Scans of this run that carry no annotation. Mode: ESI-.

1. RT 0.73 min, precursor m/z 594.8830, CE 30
111.0084 26
191.0186 100

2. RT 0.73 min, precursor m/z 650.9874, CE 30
111.0087 25
191.0196 100
458.9628 33

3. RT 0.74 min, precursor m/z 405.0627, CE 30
111.0085 100
125.0088 21
129.0187 14
168.9982 14
173.0431 7
191.0198 25
191.0550 45
196.9945 31
229.0584 18
301.0408 16

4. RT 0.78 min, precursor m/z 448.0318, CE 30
177.9736 28
257.9822 91
275.9951 100
299.9935 100

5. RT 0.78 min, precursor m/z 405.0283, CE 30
111.0082 75
125.0080 19
191.0204 18
191.0572 100
196.9940 14
229.0572 21

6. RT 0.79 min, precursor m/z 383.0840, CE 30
191.0560 100

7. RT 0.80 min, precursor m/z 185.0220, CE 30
110.9841 100

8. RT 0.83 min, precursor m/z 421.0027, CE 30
111.0088 65
191.0196 24
191.0558 100
207.0522 8

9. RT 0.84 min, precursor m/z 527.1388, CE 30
110.9843 17
116.2687 15
185.0216 100
402.8447 7

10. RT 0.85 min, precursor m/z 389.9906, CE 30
155.9510 83
177.9728 100
191.0563 71
195.9833 54
257.9853 79

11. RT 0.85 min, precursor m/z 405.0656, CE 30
111.0078 42
129.0201 10
191.0209 23
191.0563 100
191.1059 8
229.0605 5

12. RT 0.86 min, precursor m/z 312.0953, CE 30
134.0467 100

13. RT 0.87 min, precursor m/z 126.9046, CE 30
126.9038 100

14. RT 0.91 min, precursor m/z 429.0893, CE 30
191.0558 100

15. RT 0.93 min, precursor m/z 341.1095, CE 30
161.5458 100

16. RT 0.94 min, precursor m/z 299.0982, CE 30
126.9057 100

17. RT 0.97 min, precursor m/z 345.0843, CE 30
137.0249 100

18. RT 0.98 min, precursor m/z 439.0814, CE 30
191.0550 100

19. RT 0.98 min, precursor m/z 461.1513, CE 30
402.3666 100

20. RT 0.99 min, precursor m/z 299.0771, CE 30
126.9043 100

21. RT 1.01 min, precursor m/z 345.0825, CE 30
137.0238 100
173.3013 4

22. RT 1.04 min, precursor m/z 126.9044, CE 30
126.9048 100

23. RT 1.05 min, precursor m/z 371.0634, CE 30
173.0446 29
178.4602 16
191.0549 100

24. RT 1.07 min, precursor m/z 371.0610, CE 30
135.0431 34
173.0445 33
191.0565 100

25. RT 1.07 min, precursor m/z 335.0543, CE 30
137.0244 100

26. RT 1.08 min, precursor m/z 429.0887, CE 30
191.0556 100

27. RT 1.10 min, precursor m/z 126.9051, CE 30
126.9039 100

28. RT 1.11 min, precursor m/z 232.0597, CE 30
103.0553 100
147.0447 94

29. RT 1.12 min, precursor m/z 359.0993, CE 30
135.0467 100

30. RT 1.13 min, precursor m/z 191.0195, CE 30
127.0403 100

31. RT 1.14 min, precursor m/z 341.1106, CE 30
133.0290 64
134.0364 38
161.0241 100

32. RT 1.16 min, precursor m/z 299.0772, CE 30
126.9027 100

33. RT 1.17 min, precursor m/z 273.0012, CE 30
199.0351 100

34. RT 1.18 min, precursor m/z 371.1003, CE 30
173.0464 100

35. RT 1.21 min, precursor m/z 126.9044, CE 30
126.9036 100

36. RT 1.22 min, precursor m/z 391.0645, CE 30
235.0020 100

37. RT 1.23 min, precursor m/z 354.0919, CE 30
136.0489 100

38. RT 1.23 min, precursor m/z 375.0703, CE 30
201.0166 100

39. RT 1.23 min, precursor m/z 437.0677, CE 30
135.0434 69
189.0415 37
201.0152 100

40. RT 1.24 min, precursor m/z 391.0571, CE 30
216.9888 100

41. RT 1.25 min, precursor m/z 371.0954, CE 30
135.0446 62
191.0527 100

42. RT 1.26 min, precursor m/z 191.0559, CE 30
108.0228 100

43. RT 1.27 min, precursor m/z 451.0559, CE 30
191.0541 100

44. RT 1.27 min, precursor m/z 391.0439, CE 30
216.9927 100

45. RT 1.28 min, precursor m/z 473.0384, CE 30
179.0338 62
191.0571 100
207.0514 26

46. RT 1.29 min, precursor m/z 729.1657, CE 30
375.0698 100

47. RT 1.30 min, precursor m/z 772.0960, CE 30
402.0070 100
710.0950 50
772.0950 32

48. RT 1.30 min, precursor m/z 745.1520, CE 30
245.1145 6
375.0711 100
391.0426 79

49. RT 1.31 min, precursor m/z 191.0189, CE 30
109.0278 100

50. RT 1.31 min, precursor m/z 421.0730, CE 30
135.0443 14
157.0246 12
179.0343 35
201.0171 100
375.0706 87

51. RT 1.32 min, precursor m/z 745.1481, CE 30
375.0698 100
391.0464 94

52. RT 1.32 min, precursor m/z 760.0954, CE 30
406.0044 50
407.0072 100
425.0149 60

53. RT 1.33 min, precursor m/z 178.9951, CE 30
135.0439 100

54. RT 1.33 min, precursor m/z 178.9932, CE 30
134.0348 100
135.0480 95

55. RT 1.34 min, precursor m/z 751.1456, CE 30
375.0703 100

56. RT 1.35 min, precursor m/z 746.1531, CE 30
375.0733 84
376.0738 50
391.0410 100
392.0476 87

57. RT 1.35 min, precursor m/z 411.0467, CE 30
135.0493 22
179.0341 62
201.0193 100
375.0699 96

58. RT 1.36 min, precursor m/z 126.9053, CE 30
126.9049 100

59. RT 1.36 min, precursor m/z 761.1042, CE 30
391.0444 21
407.0044 100
408.0135 19
426.0218 14

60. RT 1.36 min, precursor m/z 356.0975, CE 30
135.0459 82
136.0482 100
194.0627 94

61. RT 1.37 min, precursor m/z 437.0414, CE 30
170.9626 46
179.0351 47
216.9900 76
262.9879 50
354.9838 15
391.0415 100

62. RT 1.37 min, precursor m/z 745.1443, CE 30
191.0571 6
353.0911 11
375.0687 62
391.0437 100

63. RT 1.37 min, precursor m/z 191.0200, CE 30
111.0070 100

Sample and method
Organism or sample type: Ipomoea batatas
Acquired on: Shimadzu LCMS-9030
Sample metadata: strain: Atacama; method: reversed-phase C18, negative mode, Shimadzu LCMS-9030 qTOF; extract: 80% methanol; material: leaves; number: 1
Data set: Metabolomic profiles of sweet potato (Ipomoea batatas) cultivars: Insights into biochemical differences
